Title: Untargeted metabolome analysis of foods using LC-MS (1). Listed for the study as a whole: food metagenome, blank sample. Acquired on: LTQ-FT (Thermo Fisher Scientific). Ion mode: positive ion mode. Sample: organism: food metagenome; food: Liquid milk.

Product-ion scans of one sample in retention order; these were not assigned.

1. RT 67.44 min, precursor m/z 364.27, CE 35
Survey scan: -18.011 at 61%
mass_to_charge: [139.140, 163.113, 185.037, 202.011, 202.973, 299.809, 302.179, 305.157, 307.068, 311.313, 315.060, 322.943, 329.359, 333.168, 346.149, 347.253, 348.111, 352.238]
ab: [1141, 729, 1086, 668, 1898, 1361, 637, 9999, 814, 671, 662, 2741, 624, 652, 4453, 6381, 794, 685]

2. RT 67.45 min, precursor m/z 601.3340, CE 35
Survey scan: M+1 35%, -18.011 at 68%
mass_to_charge: [296.226, 297.181, 401.434, 499.310, 556.166, 565.741, 569.835, 583.220, 591.259]
ab: [1771, 2929, 2350, 4787, 6401, 9999, 5244, 6679, 3703]

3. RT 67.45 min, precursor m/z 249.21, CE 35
mass_to_charge: [116.906, 163.031, 173.007, 218.984, 222.882]
ab: [871, 600, 9999, 445, 407]

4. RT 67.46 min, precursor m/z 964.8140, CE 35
mass_to_charge: [922.868, 936.338]
ab: [6284, 9999]

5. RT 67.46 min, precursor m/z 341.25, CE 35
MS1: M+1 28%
mass_to_charge: [121.094, 245.235, 247.254, 305.236, 323.296]
ab: [556, 421, 557, 648, 9999]

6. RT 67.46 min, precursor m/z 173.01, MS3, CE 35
mass_to_charge: [58.947, 116.908]
ab: [3393, 9999]

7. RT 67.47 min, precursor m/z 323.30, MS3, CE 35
mass_to_charge: [134.953, 148.947, 159.306, 169.170, 171.159, 183.019, 196.949, 207.206, 222.964, 247.393, 267.180, 285.116, 294.922, 305.347, 307.269]
ab: [681, 540, 640, 989, 504, 1772, 935, 1195, 893, 2154, 1054, 433, 1503, 9999, 1160]

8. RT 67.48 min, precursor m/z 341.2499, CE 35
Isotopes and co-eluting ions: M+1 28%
mass_to_charge: [109.065, 121.127, 147.150, 151.176, 183.138, 323.255, 323.860]
ab: [437, 672, 490, 685, 1063, 9999, 691]

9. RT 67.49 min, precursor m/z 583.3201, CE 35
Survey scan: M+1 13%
mass_to_charge: [197.089, 341.398, 405.173, 407.836, 419.056, 445.040, 565.426]
ab: [698, 1691, 624, 492, 2220, 1126, 9999]

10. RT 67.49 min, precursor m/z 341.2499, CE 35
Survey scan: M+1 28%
mass_to_charge: [240.150, 307.167, 325.268]
ab: [690, 608, 9999]

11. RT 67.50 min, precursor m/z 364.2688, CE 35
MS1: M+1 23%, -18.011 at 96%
mass_to_charge: [109.078, 153.103, 164.849, 174.806, 179.128, 183.815, 203.054, 222.168, 234.104, 266.314, 273.753, 275.062, 277.253, 305.286, 313.276, 315.099, 345.951, 347.104]
ab: [1290, 2088, 1263, 708, 1455, 766, 5561, 1457, 801, 1908, 2170, 1442, 3078, 3584, 1769, 1308, 3711, 9999]

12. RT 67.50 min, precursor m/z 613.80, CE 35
mass_to_charge: [433.248, 452.325, 459.937, 506.407, 543.647, 567.299, 569.067, 594.954, 595.724, 596.383]
ab: [9999, 3056, 2268, 1030, 2121, 5175, 2289, 1900, 3442, 3047]

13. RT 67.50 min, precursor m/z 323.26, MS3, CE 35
mass_to_charge: [121.098, 140.884, 158.974, 168.511, 169.116, 172.953, 174.638, 182.917, 185.173, 197.214, 203.344, 229.113, 245.371, 247.734, 265.189, 285.441, 287.385, 305.404]
ab: [729, 1208, 1393, 1374, 5400, 1604, 1393, 1431, 1112, 1438, 1036, 677, 1412, 1599, 1017, 1188, 2024, 9999]

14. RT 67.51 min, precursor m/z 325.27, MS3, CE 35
mass_to_charge: [95.079, 111.270, 123.296, 139.169, 157.242, 165.380, 182.948, 204.984, 207.023, 209.187, 211.115, 242.795, 247.373, 249.204, 254.016, 289.072, 299.029, 307.319]
ab: [672, 548, 429, 453, 657, 627, 1979, 900, 439, 631, 889, 718, 2793, 1216, 504, 922, 851, 9999]

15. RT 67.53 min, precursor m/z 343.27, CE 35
mass_to_charge: [240.292, 309.235, 324.708, 325.373]
ab: [2370, 500, 493, 9999]

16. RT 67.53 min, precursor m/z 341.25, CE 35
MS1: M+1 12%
mass_to_charge: [147.014, 245.296, 295.143, 323.274]
ab: [460, 561, 488, 9999]

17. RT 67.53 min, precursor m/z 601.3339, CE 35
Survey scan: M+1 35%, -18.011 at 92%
mass_to_charge: [226.240, 455.027, 494.902, 565.109, 583.641]
ab: [1479, 1193, 1348, 9999, 6464]

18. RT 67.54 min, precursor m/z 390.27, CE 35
mass_to_charge: [172.896, 197.068, 198.811, 265.096, 273.192, 326.983, 340.767, 341.394, 344.136, 349.086, 355.312, 359.108, 372.457, 373.215, 381.188]
ab: [584, 522, 410, 567, 483, 1063, 4323, 8324, 1058, 934, 9999, 1025, 2359, 2344, 752]

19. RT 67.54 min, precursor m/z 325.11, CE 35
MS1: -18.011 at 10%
mass_to_charge: [169.098, 212.212, 213.255, 258.745, 268.163, 269.224, 289.037, 307.218]
ab: [441, 625, 423, 554, 9999, 9218, 1643, 1659]

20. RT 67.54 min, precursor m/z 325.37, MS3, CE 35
mass_to_charge: [111.187, 122.750, 137.182, 154.741, 159.194, 165.117, 167.083, 168.959, 173.082, 184.980, 198.930, 225.196, 229.012, 247.349, 248.418, 253.402, 283.428, 307.275]
ab: [947, 1581, 2110, 2416, 1305, 1700, 1422, 1246, 1459, 806, 1310, 1110, 1506, 9223, 1482, 1340, 1662, 9999]

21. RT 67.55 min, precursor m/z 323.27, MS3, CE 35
mass_to_charge: [105.059, 120.971, 164.990, 232.052, 305.282]
ab: [2389, 1262, 1682, 1916, 9999]

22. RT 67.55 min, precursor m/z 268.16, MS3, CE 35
mass_to_charge: [212.074, 252.245]
ab: [9999, 1656]

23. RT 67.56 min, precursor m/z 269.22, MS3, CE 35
mass_to_charge: [184.172, 212.228, 213.147, 253.133]
ab: [484, 2737, 9999, 1077]

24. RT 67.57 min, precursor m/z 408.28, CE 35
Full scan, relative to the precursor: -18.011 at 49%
mass_to_charge: [123.160, 187.044, 213.174, 214.914, 222.185, 235.043, 245.058, 289.080, 311.160, 324.838, 341.055, 344.901, 349.194, 359.377, 377.380, 379.392, 389.837, 391.455]
ab: [4052, 3820, 3381, 6196, 1656, 2412, 1030, 5239, 1765, 1656, 7446, 5014, 2353, 9066, 1914, 3064, 8271, 9999]

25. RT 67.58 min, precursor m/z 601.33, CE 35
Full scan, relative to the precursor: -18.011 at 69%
mass_to_charge: [338.939, 416.011, 469.516, 500.677, 511.093, 537.662, 560.517, 571.499, 582.474, 599.043]
ab: [5419, 4817, 2581, 4598, 7104, 1597, 3817, 2182, 9999, 5744]

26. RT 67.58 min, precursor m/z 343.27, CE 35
mass_to_charge: [240.305, 325.302]
ab: [520, 9999]

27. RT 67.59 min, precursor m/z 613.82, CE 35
mass_to_charge: [255.068, 309.144, 312.112, 333.296, 338.882, 368.303, 387.457, 400.191, 421.223, 433.374, 553.318, 567.330, 592.653, 595.468]
ab: [2514, 8481, 3752, 1294, 4882, 1927, 1799, 1678, 2551, 2683, 2951, 1677, 9999, 5263]

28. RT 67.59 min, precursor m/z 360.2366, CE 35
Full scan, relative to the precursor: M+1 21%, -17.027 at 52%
mass_to_charge: [122.864, 150.939, 155.078, 237.144, 248.871, 274.040, 275.226, 279.261, 289.331, 307.301, 311.177, 315.953, 324.338, 325.114, 328.309, 329.062, 342.066, 342.993]
ab: [733, 1827, 584, 568, 875, 1138, 951, 1327, 1324, 1208, 2085, 1334, 2824, 1462, 657, 1341, 9999, 4106]

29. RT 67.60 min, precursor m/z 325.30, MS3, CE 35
mass_to_charge: [109.072, 111.085, 118.656, 157.252, 171.250, 184.863, 194.780, 197.219, 241.316, 246.074, 247.279, 249.312, 307.237]
ab: [770, 497, 414, 1223, 515, 1036, 778, 571, 720, 413, 3203, 1412, 9999]

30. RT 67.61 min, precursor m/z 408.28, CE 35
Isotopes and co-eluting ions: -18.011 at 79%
mass_to_charge: [131.139, 145.014, 199.110, 217.101, 234.210, 241.236, 271.065, 323.397, 329.270, 336.364, 337.291, 349.128, 355.307, 359.181, 363.435, 372.787, 377.147, 390.424]
ab: [518, 998, 3613, 1561, 511, 870, 594, 1247, 1049, 655, 1343, 539, 2727, 798, 1102, 1033, 865, 9999]

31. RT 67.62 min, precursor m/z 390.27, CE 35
mass_to_charge: [327.366, 328.139, 341.266, 355.160, 358.949, 372.303, 373.122]
ab: [410, 811, 9999, 3855, 2444, 1875, 1329]

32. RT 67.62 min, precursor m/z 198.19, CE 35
mass_to_charge: [80.941, 82.991, 92.921, 95.085, 95.880, 96.999, 98.894, 106.992, 108.969, 111.015, 113.979, 121.067, 123.146, 124.044, 128.046, 139.100, 163.061, 179.912]
ab: [1742, 2900, 2284, 2118, 1020, 9999, 1185, 1772, 980, 1705, 1965, 5800, 1653, 2126, 2759, 4287, 2500, 3979]

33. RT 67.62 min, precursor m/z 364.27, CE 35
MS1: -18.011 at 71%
mass_to_charge: [120.912, 178.113, 185.190, 206.791, 213.020, 215.205, 259.170, 271.243, 274.215, 286.763, 293.359, 296.803, 305.211, 315.020, 318.021, 329.078, 346.306, 347.133]
ab: [1384, 2925, 1487, 1274, 1523, 1546, 1135, 1127, 3652, 2023, 1321, 1515, 9999, 3337, 1257, 3969, 3403, 9794]

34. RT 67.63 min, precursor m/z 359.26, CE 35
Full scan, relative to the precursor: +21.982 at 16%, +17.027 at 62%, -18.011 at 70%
mass_to_charge: [283.253, 323.235, 341.227]
ab: [425, 1888, 9999]

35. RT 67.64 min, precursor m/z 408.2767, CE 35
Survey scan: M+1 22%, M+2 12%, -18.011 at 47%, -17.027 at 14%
mass_to_charge: [200.853, 212.907, 261.252, 283.985, 285.152, 328.939, 333.319, 337.208, 350.300, 355.191, 358.898, 362.318, 390.270]
ab: [1278, 1010, 699, 623, 3037, 1426, 550, 525, 1070, 2315, 653, 1434, 9999]

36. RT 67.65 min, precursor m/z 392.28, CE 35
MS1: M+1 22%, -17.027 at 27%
mass_to_charge: [149.022, 150.057, 159.181, 167.076, 168.002, 187.204, 207.267, 279.031, 280.057, 289.102, 294.272, 311.219, 316.324, 331.249, 343.286, 357.284, 361.086, 374.223]
ab: [9999, 2763, 874, 2995, 1042, 2107, 1042, 1293, 3125, 1206, 1505, 1457, 889, 1177, 3615, 868, 895, 8905]

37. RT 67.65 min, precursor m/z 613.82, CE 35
mass_to_charge: [255.759, 332.203, 351.279, 372.166, 397.456, 399.036, 439.995, 441.037, 441.809, 465.339, 489.123, 499.008, 519.078, 525.713, 568.174, 577.129, 595.207, 596.276]
ab: [1361, 1784, 1651, 1052, 1329, 2186, 971, 1390, 535, 1029, 1188, 2092, 967, 3147, 1171, 2025, 9999, 2053]

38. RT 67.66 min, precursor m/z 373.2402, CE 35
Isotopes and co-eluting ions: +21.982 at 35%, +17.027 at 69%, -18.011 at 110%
mass_to_charge: [147.124, 147.940, 182.822, 239.231, 243.109, 257.096, 258.158, 279.236, 281.266, 283.134, 297.138, 306.034, 309.361, 310.356, 312.792, 317.186, 337.320, 355.214]
ab: [774, 587, 554, 1057, 579, 782, 876, 1413, 2325, 413, 895, 837, 1390, 858, 654, 802, 848, 9999]

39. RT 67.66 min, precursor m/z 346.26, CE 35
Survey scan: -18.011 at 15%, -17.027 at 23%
mass_to_charge: [130.894, 154.958, 160.991, 179.036, 223.161, 226.881, 235.040, 257.226, 263.080, 275.300, 279.228, 285.196, 296.840, 304.950, 311.311, 314.994, 328.260, 329.278]
ab: [4367, 1357, 1694, 3674, 2058, 5956, 3217, 1039, 2158, 5454, 1932, 1874, 2394, 3647, 4084, 2722, 9999, 4851]

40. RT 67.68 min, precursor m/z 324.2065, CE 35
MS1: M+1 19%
mass_to_charge: [268.249]
ab: [9999]

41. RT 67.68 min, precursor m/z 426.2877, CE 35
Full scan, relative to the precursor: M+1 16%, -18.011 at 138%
mass_to_charge: [148.818, 187.048, 195.161, 218.806, 223.050, 237.970, 247.755, 263.960, 297.085, 327.362, 352.280, 385.280, 388.336, 391.026, 407.876, 408.728, 409.675]
ab: [2949, 4777, 1396, 2057, 2423, 1606, 1577, 987, 1765, 1781, 6415, 1224, 3413, 2595, 9999, 8036, 3496]

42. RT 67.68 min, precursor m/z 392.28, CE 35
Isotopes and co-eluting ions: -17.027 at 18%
mass_to_charge: [129.001, 148.879, 150.000, 190.919, 237.287, 252.079, 261.029, 279.056, 279.942, 303.112, 333.885, 342.148, 347.395, 361.290, 375.281, 378.782]
ab: [999, 9335, 2430, 1242, 7397, 1399, 2416, 9999, 5659, 832, 991, 6796, 4763, 3510, 2578, 913]

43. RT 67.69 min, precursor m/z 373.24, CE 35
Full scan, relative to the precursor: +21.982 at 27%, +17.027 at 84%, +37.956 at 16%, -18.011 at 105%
mass_to_charge: [147.143, 163.024, 182.834, 227.216, 254.812, 281.193, 324.187, 326.951, 337.392, 355.208, 356.139]
ab: [472, 893, 414, 599, 589, 763, 531, 796, 1869, 9999, 601]

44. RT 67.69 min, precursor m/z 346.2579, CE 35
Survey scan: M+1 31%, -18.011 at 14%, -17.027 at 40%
mass_to_charge: [110.873, 147.111, 152.950, 161.120, 210.968, 215.161, 221.219, 231.246, 252.182, 259.933, 267.284, 275.232, 279.193, 310.332, 311.033, 314.913, 328.290]
ab: [1637, 1143, 2500, 4360, 1474, 2335, 1586, 1860, 1261, 1446, 944, 3823, 2019, 4641, 679, 1625, 9999]

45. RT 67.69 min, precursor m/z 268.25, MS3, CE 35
mass_to_charge: [212.076, 252.139]
ab: [9999, 669]

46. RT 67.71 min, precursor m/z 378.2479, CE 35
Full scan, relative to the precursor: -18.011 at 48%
mass_to_charge: [156.937, 179.163, 217.139, 251.153, 289.210, 329.286, 332.342, 342.419, 343.031, 360.391, 370.099]
ab: [847, 862, 2710, 1446, 2988, 1072, 1645, 926, 1449, 9999, 3850]

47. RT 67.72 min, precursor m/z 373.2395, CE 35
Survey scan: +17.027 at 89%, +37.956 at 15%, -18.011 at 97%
mass_to_charge: [183.137, 195.054, 201.259, 206.960, 210.054, 210.832, 225.134, 227.066, 243.128, 279.201, 286.988, 296.040, 329.305, 331.028, 337.389, 339.200, 342.315, 354.906]
ab: [1852, 1451, 1053, 1915, 2004, 1817, 2225, 1075, 1166, 4428, 2451, 2479, 1539, 2422, 9999, 1950, 3635, 8036]

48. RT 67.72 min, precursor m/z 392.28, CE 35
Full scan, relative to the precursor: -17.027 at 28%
mass_to_charge: [133.137, 136.998, 149.008, 149.883, 167.048, 168.076, 186.171, 193.165, 197.112, 258.105, 270.867, 279.108, 279.961, 306.974, 325.228, 343.066, 374.343, 375.242]
ab: [1791, 1317, 9999, 2702, 2334, 1761, 1653, 2790, 1527, 1263, 1770, 3371, 8193, 1872, 2336, 6454, 2185, 2964]

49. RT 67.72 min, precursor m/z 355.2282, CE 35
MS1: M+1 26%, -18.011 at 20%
mass_to_charge: [339.347]
ab: [9999]

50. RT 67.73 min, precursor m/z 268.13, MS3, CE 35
mass_to_charge: [212.149, 252.173]
ab: [9999, 567]

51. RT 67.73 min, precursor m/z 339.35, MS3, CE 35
mass_to_charge: [119.033, 147.004, 149.050, 171.163, 187.103, 203.320, 215.258, 245.033, 303.273, 321.189]
ab: [754, 949, 761, 473, 416, 1116, 800, 402, 1274, 9999]

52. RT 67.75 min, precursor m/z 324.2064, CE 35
mass_to_charge: [268.200]
ab: [9999]

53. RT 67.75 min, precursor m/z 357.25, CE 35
mass_to_charge: [321.184, 339.283]
ab: [1293, 9999]

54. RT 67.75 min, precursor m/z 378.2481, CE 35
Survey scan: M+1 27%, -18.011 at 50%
mass_to_charge: [111.077, 120.883, 144.811, 150.908, 217.009, 244.909, 257.076, 291.362, 315.675, 324.345, 329.355, 336.108, 342.350, 343.199, 347.192, 360.295, 361.153, 368.675]
ab: [2885, 1941, 4877, 2829, 1867, 3593, 1849, 4821, 2499, 1993, 2060, 3174, 3293, 2976, 2915, 9423, 9999, 1825]

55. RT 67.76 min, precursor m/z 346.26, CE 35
mass_to_charge: [177.029, 197.188, 211.160, 221.271, 225.155, 234.857, 269.219, 270.980, 275.207, 279.137, 293.262, 295.340, 297.076, 300.208, 310.203, 310.928, 328.277, 329.227]
ab: [535, 857, 1030, 779, 518, 873, 724, 837, 2907, 2287, 2514, 1129, 879, 571, 887, 1285, 9999, 1348]

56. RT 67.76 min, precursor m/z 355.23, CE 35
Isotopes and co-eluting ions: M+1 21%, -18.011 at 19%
mass_to_charge: [309.257, 313.881, 320.775, 337.313, 345.900]
ab: [406, 1584, 524, 9999, 799]

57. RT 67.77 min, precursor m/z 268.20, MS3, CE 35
mass_to_charge: [212.132, 252.201]
ab: [9999, 822]

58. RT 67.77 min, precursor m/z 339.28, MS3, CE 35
mass_to_charge: [133.029, 161.197, 203.120, 254.979, 284.970, 311.225, 321.353]
ab: [491, 738, 491, 1047, 535, 1117, 9999]

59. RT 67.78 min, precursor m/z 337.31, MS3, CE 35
mass_to_charge: [131.151, 157.038, 171.057, 177.343, 181.026, 183.173, 184.768, 189.065, 214.988, 239.245, 249.062, 253.173, 261.481, 281.392, 291.575, 295.385, 301.277, 319.293]
ab: [3125, 966, 2135, 1975, 3208, 1155, 1435, 1784, 1896, 3393, 1169, 921, 1601, 913, 1570, 1429, 2583, 9999]

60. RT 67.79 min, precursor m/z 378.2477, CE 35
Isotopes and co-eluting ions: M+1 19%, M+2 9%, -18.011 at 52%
mass_to_charge: [126.929, 150.979, 163.001, 184.975, 203.044, 216.783, 218.973, 223.044, 231.096, 241.040, 275.108, 288.770, 320.350, 325.231, 340.074, 343.240, 360.102, 361.163]
ab: [1324, 5566, 1041, 2012, 1677, 2824, 2171, 964, 1085, 1402, 2459, 4851, 890, 2602, 1822, 6113, 9999, 3559]

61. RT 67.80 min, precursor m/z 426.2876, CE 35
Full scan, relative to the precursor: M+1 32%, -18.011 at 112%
mass_to_charge: [143.038, 188.937, 197.040, 242.032, 251.185, 296.843, 300.767, 320.981, 339.203, 343.002, 349.393, 373.367, 378.390, 382.126, 385.045, 391.219, 408.228, 411.332]
ab: [967, 2278, 1997, 1482, 3105, 980, 977, 1155, 2210, 1855, 3383, 2981, 1554, 1061, 1246, 1777, 9999, 1276]

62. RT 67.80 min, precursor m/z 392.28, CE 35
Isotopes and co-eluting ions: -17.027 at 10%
mass_to_charge: [112.992, 149.010, 203.984, 231.268, 233.738, 260.905, 278.051, 278.934, 280.105, 316.361, 332.142, 333.349, 338.688, 343.388, 357.112, 360.986, 374.210, 375.372]
ab: [2337, 9999, 1896, 2252, 2107, 1881, 3940, 6376, 4831, 2456, 3215, 2018, 3178, 4907, 5551, 6205, 3711, 3432]

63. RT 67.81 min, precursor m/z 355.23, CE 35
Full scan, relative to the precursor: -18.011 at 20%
mass_to_charge: [267.158, 313.763, 337.235, 338.322]
ab: [427, 1940, 9999, 461]

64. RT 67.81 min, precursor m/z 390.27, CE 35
mass_to_charge: [267.307, 301.219, 323.357, 327.276, 331.131, 341.334, 354.301, 355.208, 359.026, 372.847]
ab: [788, 1052, 534, 854, 578, 9999, 598, 3708, 500, 1726]

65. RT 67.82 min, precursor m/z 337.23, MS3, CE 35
mass_to_charge: [131.099, 145.064, 201.210, 207.404, 224.980, 231.456, 239.202, 243.132, 255.388, 295.105, 319.416]
ab: [1455, 809, 1061, 1105, 809, 472, 1351, 3115, 797, 2086, 9999]

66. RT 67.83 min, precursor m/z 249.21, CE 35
mass_to_charge: [114.886, 116.956, 172.859, 174.961, 193.129, 230.969]
ab: [3715, 1328, 9999, 718, 443, 2610]

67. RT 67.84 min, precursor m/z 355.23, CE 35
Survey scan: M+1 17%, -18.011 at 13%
mass_to_charge: [309.141, 313.777, 319.275, 337.253]
ab: [406, 2391, 813, 9999]

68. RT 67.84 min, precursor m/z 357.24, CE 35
mass_to_charge: [241.102, 245.210, 321.205, 339.270]
ab: [570, 503, 876, 9999]

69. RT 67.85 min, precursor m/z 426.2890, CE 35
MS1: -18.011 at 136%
mass_to_charge: [142.894, 188.987, 219.152, 281.893, 295.164, 339.210, 340.868, 379.267, 383.934, 384.888, 390.450, 391.165, 393.914, 397.086, 398.304, 403.423, 408.236, 409.179]
ab: [1191, 1019, 805, 1854, 1117, 1168, 1546, 1158, 1032, 843, 2607, 1365, 1632, 1616, 996, 1896, 9999, 2375]

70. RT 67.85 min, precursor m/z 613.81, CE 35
mass_to_charge: [307.040, 355.130, 376.442, 398.290, 400.390, 408.992, 416.495, 423.444, 433.451, 467.675, 469.107, 489.256, 522.940, 527.863, 572.075, 595.033, 596.503]
ab: [5219, 2981, 1147, 1144, 1954, 2976, 2727, 2320, 2390, 7597, 3440, 1744, 1021, 1268, 1968, 9999, 4265]

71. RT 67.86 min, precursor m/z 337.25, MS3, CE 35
mass_to_charge: [142.819, 145.215, 147.139, 185.462, 213.074, 251.358, 261.324, 291.302, 319.312]
ab: [2234, 3315, 9125, 1748, 2389, 2065, 5898, 8710, 9999]

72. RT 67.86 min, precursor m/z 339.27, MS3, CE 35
mass_to_charge: [213.045, 244.919, 279.419, 281.200, 293.292, 303.332, 321.357]
ab: [1011, 1345, 1257, 435, 569, 1426, 9999]

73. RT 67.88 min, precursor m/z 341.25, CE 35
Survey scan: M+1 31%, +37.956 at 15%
mass_to_charge: [157.046, 305.209, 323.334]
ab: [443, 428, 9999]

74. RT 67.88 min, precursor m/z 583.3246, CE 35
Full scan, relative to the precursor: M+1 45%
mass_to_charge: [299.354, 354.965, 525.181, 546.690, 565.294]
ab: [1986, 1020, 4626, 3154, 9999]
